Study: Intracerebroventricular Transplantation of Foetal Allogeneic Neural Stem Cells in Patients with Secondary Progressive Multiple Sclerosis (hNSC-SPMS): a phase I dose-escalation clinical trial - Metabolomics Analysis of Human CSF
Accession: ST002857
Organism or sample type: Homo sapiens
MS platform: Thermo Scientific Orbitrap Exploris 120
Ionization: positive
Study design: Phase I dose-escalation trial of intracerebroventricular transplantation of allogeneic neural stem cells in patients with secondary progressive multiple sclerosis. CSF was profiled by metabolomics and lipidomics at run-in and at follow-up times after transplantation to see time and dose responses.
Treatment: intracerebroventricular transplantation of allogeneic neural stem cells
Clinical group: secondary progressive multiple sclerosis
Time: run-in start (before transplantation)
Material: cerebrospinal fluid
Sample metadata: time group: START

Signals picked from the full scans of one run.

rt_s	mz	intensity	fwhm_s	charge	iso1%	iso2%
127	306.895	8.6e4	1	-	-	-
127	780.552	8.3e4	1	-	-	-
127	256.962	7.0e4	2	-	-	-
127	556.860	6.1e4	8	-	-	-
127	796.583	5.8e4	1	-	-	-
127	800.673	5.3e4	12	-	-	-
127	422.882	5.1e4	5	-	-	-
127	542.928	4.8e4	2	-	-	-
127	821.651	4.6e4	2	-	-	-
128	263.056	5.9e5	1	-	-	-
128	225.043	4.4e5	1	-	-	-
128	811.669	4.4e5	11	1	53	-
128	812.617	3.5e5	12	-	-	-
128	814.689	2.8e5	10	-	-	-
128	242.211	1.8e5	1	-	-	-
128	325.199	1.7e5	2	-	-	-
128	313.199	1.7e5	1	-	-	-
128	786.655	1.6e5	12	-	-	-
128	249.058	1.5e5	1	-	-	-
128	804.552	1.4e5	2	-	-	-
128	265.090	1.4e5	1	-	-	-
128	818.605	1.3e5	2	-	-	-
128	768.588	1.3e5	2	-	-	-
128	272.258	1.1e5	1	-	-	-
128	284.910	1.0e5	2	-	-	-
128	758.570	1.0e5	13	1	55	-
128	702.864	8.1e4	5	-	-	-
128	84.081	7.3e4	12	-	-	-
128	608.877	7.3e4	6	-	-	-
128	354.895	6.7e4	2	-	-	-
128	772.622	6.1e4	11	-	-	-
128	814.627	5.8e4	11	-	-	-
128	822.636	5.6e4	11	-	-	-
128	624.848	5.4e4	3	-	-	-
128	838.632	5.0e4	9	-	-	-
128	746.607	1.3e5	11	1	52	-
128	298.111	1.2e5	1	-	-	-
128	151.123	1.0e5	1	-	-	-
128	540.890	8.6e4	6	-	-	-
128	774.601	7.9e4	12	1	51	-
128	371.279	5.7e4	2	-	-	-
128	112.520	5.5e4	5	-	-	-
128	338.342	4.6e4	6	-	-	-
128	206.131	5.7e5	1	-	-	-
128	375.212	5.5e5	1	-	-	-
128	87.044	4.5e5	1	-	-	-
128	113.071	4.5e5	1	-	-	-
128	83.060	3.9e5	1	-	-	-
128	151.112	3.3e5	2	-	-	-
128	109.065	1.8e5	1	-	-	-
128	87.092	1.6e5	2	-	-	-
128	199.181	1.3e5	1	-	-	-
128	185.081	7.3e4	2	-	-	-
128	760.641	5.7e4	12	-	-	-
128	101.108	4.8e4	5	-	-	-
128	709.168	4.7e4	3	-	-	-
129	239.212	5.5e5	1	-	-	-
129	241.074	3.3e5	1	-	-	-
129	778.231	3.0e5	8	-	-	-
129	294.243	2.9e5	2	-	-	-
129	170.154	2.9e5	1	-	-	-
129	689.162	2.4e5	3	-	-	-
129	182.154	2.2e5	2	-	-	-
129	690.159	2.0e5	2	1	40	-
129	813.621	1.7e5	12	-	-	-
129	796.622	1.6e5	12	-	-	-
129	99.014	1.4e5	2	-	-	-
129	174.128	1.3e5	8	-	-	-
129	276.232	1.1e5	1	-	-	-
129	511.187	1.0e5	1	-	-	-
129	312.253	9.7e4	4	-	-	-
129	744.591	7.6e4	14	-	-	-
129	780.229	7.5e4	3	-	-	-
129	770.606	7.5e4	9	1	54	-
129	438.283	5.9e4	5	-	-	-
129	319.188	5.0e4	3	-	-	-
129	653.125	4.8e4	5	-	-	-
129	154.990	8.8e5	8	-	-	-
129	693.117	4.9e5	5	1	55	-
129	415.212	4.0e5	1	-	-	-
129	304.300	3.6e5	2	1	21	-
129	121.966	3.2e5	8	-	-	-
129	209.154	2.4e5	1	-	-	-
129	130.533	2.4e5	8	-	-	-
129	215.164	1.6e5	1	-	-	-
129	258.279	1.5e5	2	-	-	-
129	197.154	1.4e5	1	-	-	-
129	404.277	1.1e5	4	-	-	-
129	335.219	9.7e4	8	-	-	-
129	110.519	9.2e4	3	-	-	-
129	640.232	7.0e4	2	-	-	-
129	743.194	6.1e4	14	-	-	-
129	333.204	5.7e4	12	-	-	-
129	69.045	5.2e4	2	-	-	-
129	299.104	7.7e5	1	-	-	-
129	110.522	5.1e5	8	-	-	-
129	321.086	3.2e5	1	-	-	-
129	645.187	1.7e5	3	1	59	38
129	397.333	1.7e5	3	2	53	-
129	97.515	1.7e5	8	-	-	-
129	336.251	1.5e5	4	1	22	-
129	406.840	1.1e5	4	-	-	-
129	273.146	5.4e4	1	-	-	-
129	776.233	6.1e5	8	1	71	-
129	350.230	4.7e5	2	1	17	-
129	688.162	4.1e5	3	-	-	-
129	431.068	2.3e5	3	-	-	-
129	485.113	2.1e5	3	1	35	27
129	407.346	1.8e5	4	2	61	-
129	249.146	1.8e5	5	-	-	-
129	263.162	1.7e5	3	-	-	-
129	181.122	1.7e5	2	-	-	-
129	277.141	9.2e4	1	-	-	-
129	125.096	8.7e4	2	-	-	-
129	420.273	8.4e4	3	-	-	-
129	318.204	8.0e4	1	-	-	-
129	100.112	6.9e4	7	-	-	-
129	152.995	6.3e4	11	-	-	-
129	393.298	6.0e4	5	-	-	-
129	610.185	5.8e4	7	-	-	-
130	211.130	7.8e5	1	-	-	-
130	113.071	2.8e5	1	-	-	-
130	359.029	8.4e4	2	-	-	-
130	384.827	7.7e4	4	-	-	-
130	243.196	7.4e4	3	-	-	-
130	241.180	6.5e4	5	-	-	-
130	359.241	6.3e4	2	-	-	-
130	383.259	5.1e4	3	-	-	-
130	112.528	4.9e4	3	-	-	-
130	262.178	6.0e5	1	-	-	-
130	240.196	3.6e5	1	-	-	-
130	165.139	1.9e5	1	-	-	-
130	89.008	4.7e4	3	-	-	-
130	111.117	6.6e5	1	-	-	-
130	311.185	6.2e5	1	-	-	-
130	173.165	5.1e5	1	-	-	-
130	171.138	2.4e5	1	-	-	-
130	406.338	1.7e5	3	-	-	-
130	150.037	1.7e5	1	-	-	-
130	176.107	1.7e5	1	-	-	-
130	294.227	1.3e5	1	-	-	-
130	277.201	1.1e5	2	-	-	-
130	343.286	7.6e4	5	-	-	-
130	391.333	5.8e4	4	-	-	-
130	331.002	3.6e5	1	-	-	-
130	109.023	3.3e5	8	-	-	-
130	255.157	1.8e5	2	-	-	-
130	393.330	1.0e5	4	-	-	-
131	242.211	4.8e5	1	1	16	-
131	264.193	3.6e5	2	-	-	-
131	275.162	2.5e5	1	-	-	-
131	315.214	1.8e5	2	-	-	-
131	118.528	1.7e5	4	-	-	-
131	253.180	1.6e5	1	-	-	-
131	339.214	1.1e5	3	-	-	-
131	90.008	1.1e5	7	-	-	-
131	398.842	1.1e5	5	-	-	-
131	449.079	8.9e4	3	-	-	-
131	221.151	7.2e4	5	-	-	-
131	293.232	6.1e4	3	-	-	-
131	398.241	4.4e5	1	-	-	-
131	209.154	4.2e5	1	-	-	-
131	261.110	1.2e5	1	-	-	-
131	229.068	8.9e4	1	-	-	-
131	213.149	8.1e4	2	-	-	-
131	484.116	7.6e4	1	-	-	-
131	235.130	3.9e5	1	-	-	-
131	764.435	8.4e4	1	-	-	-
131	442.171	8.8e5	1	2	60	-
131	119.085	8.8e5	1	-	-	-
131	397.201	8.5e5	1	1	26	-
131	235.069	7.2e5	1	2	27	-
131	295.118	6.8e5	1	-	-	-
131	299.149	5.5e5	1	-	-	-
131	119.086	5.0e5	1	-	-	-
131	276.096	4.2e5	1	-	-	-
131	867.372	4.2e5	1	1	53	-
131	165.076	3.0e5	1	-	-	-
131	374.079	2.4e5	1	-	-	-
131	446.254	1.9e5	1	-	-	-
131	375.077	1.9e5	2	-	-	-
131	515.136	1.9e5	1	1	32	-
131	573.168	1.7e5	1	-	-	-
131	641.156	1.5e5	1	-	-	-
131	494.254	1.3e5	1	-	-	-
131	483.249	1.3e5	1	-	-	-
131	537.119	8.2e4	1	-	-	-
131	839.420	7.6e4	2	-	-	-
131	256.582	6.9e4	1	-	-	-
131	135.079	6.0e4	1	-	-	-
131	393.832	5.7e4	4	-	-	-
131	179.093	5.1e4	3	-	-	-
132	356.069	7.8e5	1	-	-	-
132	249.206	6.9e5	1	-	-	-
132	357.067	6.0e5	1	1	18	-
132	177.055	5.3e5	1	-	-	-
132	149.023	5.1e5	1	-	-	-
132	266.139	3.4e5	1	-	-	-
132	223.096	3.0e5	1	-	-	-
132	391.091	2.7e5	1	-	-	-
132	123.964	2.4e5	5	-	-	-
132	435.056	2.3e5	1	-	-	-
132	184.170	2.1e5	1	-	-	-
132	243.522	2.1e5	2	-	-	-
132	211.169	2.0e5	1	-	-	-
132	223.009	1.9e5	1	-	-	-
132	233.151	1.5e5	1	-	-	-
132	84.044	1.5e5	1	-	-	-
132	151.112	1.4e5	1	-	-	-
132	473.264	1.4e5	1	-	-	-
132	80.037	1.3e5	2	-	-	-
132	445.011	1.3e5	1	-	-	-
132	481.061	1.2e5	1	-	-	-
132	254.585	8.5e4	1	-	-	-
132	669.156	8.3e4	4	-	-	-
132	169.159	6.2e4	4	-	-	-
132	193.159	5.7e4	1	-	-	-
132	183.174	4.9e4	6	-	-	-
132	155.993	4.6e4	4	-	-	-
132	338.342	4.5e4	3	-	-	-
132	295.190	6.7e5	1	-	-	-
132	277.177	6.5e5	1	-	-	-
132	255.195	3.8e5	1	-	-	-
132	80.049	2.6e5	2	-	-	-
132	292.227	2.2e5	3	-	-	-
132	310.238	1.8e5	3	1	25	-
132	99.014	1.5e5	2	-	-	-
132	709.148	1.5e5	5	1	61	-
132	237.185	1.2e5	2	-	-	-
132	98.014	7.2e4	5	-	-	-
132	77.999	6.9e4	7	-	-	-
132	402.262	6.7e4	2	-	-	-
132	69.045	5.8e4	4	-	-	-
132	747.428	5.7e4	1	-	-	-
132	83.060	3.9e5	1	-	-	-
132	85.076	3.4e5	4	-	-	-
132	704.193	1.6e5	3	1	49	32
132	87.092	1.2e5	1	-	-	-
132	785.147	1.1e5	5	1	73	53
132	227.201	9.9e4	1	-	-	-
132	369.263	9.2e4	2	-	-	-
132	433.298	6.8e4	5	-	-	-
132	88.076	5.9e4	9	-	-	-
133	185.136	7.5e5	1	-	-	-
133	171.138	5.5e5	1	-	-	-
133	167.125	4.8e5	1	-	-	-
133	780.192	1.2e5	2	-	-	-
133	427.267	1.1e5	2	-	-	-
133	313.198	6.4e4	1	-	-	-
133	423.199	4.6e5	1	-	-	-
133	374.079	2.3e5	1	-	-	-
133	305.209	1.3e5	1	-	-	-
133	311.183	1.2e5	1	-	-	-
133	373.295	8.0e4	2	-	-	-
133	434.306	5.1e4	5	-	-	-
133	293.209	4.5e4	9	-	-	-
133	413.288	5.4e5	1	1	22	-
133	114.074	4.4e5	1	-	-	-
133	113.071	4.0e5	1	-	-	-
133	124.087	3.0e5	1	-	-	-
133	201.185	8.5e4	2	-	-	-
133	298.347	7.1e4	2	-	-	-
133	323.147	6.9e4	2	-	-	-
133	711.147	5.7e4	5	-	-	-
133	797.162	4.5e4	5	1	73	-
134	781.188	6.9e5	4	-	-	-
134	188.092	6.2e5	1	-	-	-
134	269.172	4.9e5	1	-	-	-
134	332.220	4.0e5	2	1	17	-
134	179.107	2.6e5	1	-	-	-
134	167.055	1.8e5	1	-	-	-
134	149.045	1.4e5	1	-	-	-
134	372.882	9.2e4	4	-	-	-
134	190.071	9.2e4	2	-	-	-
134	440.869	8.1e4	5	-	-	-
134	189.092	5.9e4	1	-	-	-
134	209.946	5.7e4	6	-	-	-
134	783.187	3.5e5	4	1	48	-
134	305.172	2.2e5	1	-	-	-
134	137.133	2.1e5	1	-	-	-
134	250.119	1.8e5	1	-	-	-
134	196.170	5.6e4	2	-	-	-
134	303.120	7.7e4	1	-	-	-
134	333.065	5.4e4	1	-	-	-
134	335.183	4.8e4	2	-	-	-
134	559.132	3.5e5	4	-	-	-
134	411.272	1.6e5	3	1	19	-
134	99.014	1.1e5	1	-	-	-
134	261.146	4.7e4	2	-	-	-
134	94.045	4.6e4	5	-	-	-
135	278.209	7.3e5	1	1	19	-
135	256.227	6.0e5	1	1	14	-
135	212.201	4.6e5	1	-	-	-
135	369.261	3.6e5	2	1	23	-
135	423.199	2.3e5	1	-	-	-
135	353.230	2.2e5	3	1	18	-
135	451.209	1.8e5	1	-	-	-
135	431.325	5.6e4	1	-	-	-
135	68.993	5.6e4	2	-	-	-
135	740.891	5.4e4	2	-	-	-
135	209.190	5.4e4	1	-	-	-
135	362.267	5.1e4	3	-	-	-
135	446.254	5.0e4	2	-	-	-
135	290.209	5.2e5	1	-	-	-
135	268.227	2.3e5	1	-	-	-
135	128.118	1.5e5	4	-	-	-
135	110.071	8.8e4	4	-	-	-
135	503.087	6.3e4	3	-	-	-
135	718.877	5.3e4	2	-	-	-
135	790.248	4.8e4	3	-	-	-
135	318.240	8.1e5	1	1	18	-
135	278.248	5.6e5	1	1	18	-
135	407.183	3.7e5	1	-	-	-
135	113.071	3.6e5	2	-	-	-
135	124.087	3.5e5	1	-	-	-
135	83.060	2.0e5	1	-	-	-
135	281.138	1.5e5	1	-	-	-
135	307.224	1.3e5	1	-	-	-
135	327.178	1.0e5	1	-	-	-
135	275.125	9.8e4	1	-	-	-
135	422.288	7.1e4	7	-	-	-
135	319.188	4.8e4	4	-	-	-
135	112.528	4.7e4	8	-	-	-
135	251.201	4.5e4	4	-	-	-
136	392.314	1.5e5	2	1	22	-
136	505.087	1.5e5	3	1	38	26
136	352.321	9.0e4	2	-	-	-
136	243.084	6.4e4	1	-	-	-
136	217.162	6.2e4	3	-	-	-
136	408.308	5.2e4	7	-	-	-
136	696.864	5.0e4	2	-	-	-
136	183.080	5.0e5	1	-	-	-
136	269.175	4.7e5	1	-	-	-
136	241.102	3.6e5	1	-	-	-
136	286.201	3.3e5	1	-	-	-
136	257.115	3.1e5	1	-	-	-
136	291.157	2.4e5	1	-	-	-
136	235.133	1.7e5	1	-	-	-
136	253.180	6.2e4	1	-	-	-
136	275.162	5.6e4	2	-	-	-
136	371.327	4.5e4	2	-	-	-
136	141.959	8.5e5	2	-	-	-
136	808.583	8.1e5	3	1	48	24
136	298.082	7.0e5	1	-	-	-
136	234.162	6.7e5	1	1	11	29
136	224.063	6.6e5	1	-	-	-
136	299.062	5.5e5	1	-	-	-
136	337.105	3.9e5	1	-	-	-
136	135.003	3.7e5	1	-	-	-
136	281.051	2.6e5	1	-	-	-
136	159.969	2.5e5	2	-	-	-
136	322.078	2.3e5	1	-	-	-
136	304.894	2.2e5	5	-	-	-
136	339.072	1.7e5	2	-	-	-
136	369.012	1.6e5	1	-	-	-
136	180.990	1.5e5	2	-	-	-
136	140.068	1.5e5	6	-	-	-
136	315.093	1.4e5	1	-	-	-
136	198.185	1.3e5	1	-	-	-
136	390.994	1.3e5	1	-	-	-
136	301.139	1.2e5	1	-	-	-
136	186.981	1.1e5	2	-	-	-
136	264.090	1.0e5	1	-	-	-
136	655.316	9.8e4	1	-	-	-
136	336.251	9.6e4	1	-	-	-
136	300.061	9.1e4	1	-	-	-
136	410.016	8.9e4	1	-	-	-
136	181.988	6.5e4	2	-	-	-
136	458.982	6.4e4	1	-	-	-
136	807.636	6.3e4	3	-	-	-
136	138.995	6.2e4	2	-	-	-
136	111.522	6.1e4	1	-	-	-
136	804.552	6.1e4	3	1	47	-
136	818.604	5.7e4	3	-	-	-
136	834.655	5.6e4	6	-	-	-
136	207.032	5.6e4	1	-	-	-
136	835.603	5.5e4	4	-	-	-
136	200.000	5.1e4	2	-	-	-
136	139.963	5.0e4	2	-	-	-
136	768.588	4.8e4	3	-	-	-
136	796.584	4.7e4	5	-	-	-
136	836.670	4.6e4	7	-	-	-
136	236.110	6.0e5	1	-	-	-
136	338.074	2.3e5	1	-	-	-
136	307.248	1.7e5	1	-	-	-
136	332.120	1.3e5	1	-	-	-
136	373.256	8.2e4	2	-	-	-
136	324.275	7.2e4	1	-	-	-
136	132.531	5.0e4	10	-	-	-
137	367.246	7.1e5	3	1	21	-
137	249.182	6.9e5	1	-	-	-
137	227.201	3.4e5	1	-	-	-
137	179.154	1.9e5	1	-	-	-
137	327.253	1.4e5	3	1	21	-
137	433.047	1.3e5	1	1	26	-
137	97.515	1.3e5	5	-	-	-
137	307.188	1.2e5	2	-	-	-
137	381.261	6.4e4	1	-	-	-
137	259.167	5.0e4	3	-	-	-
137	630.825	5.0e4	2	-	-	-
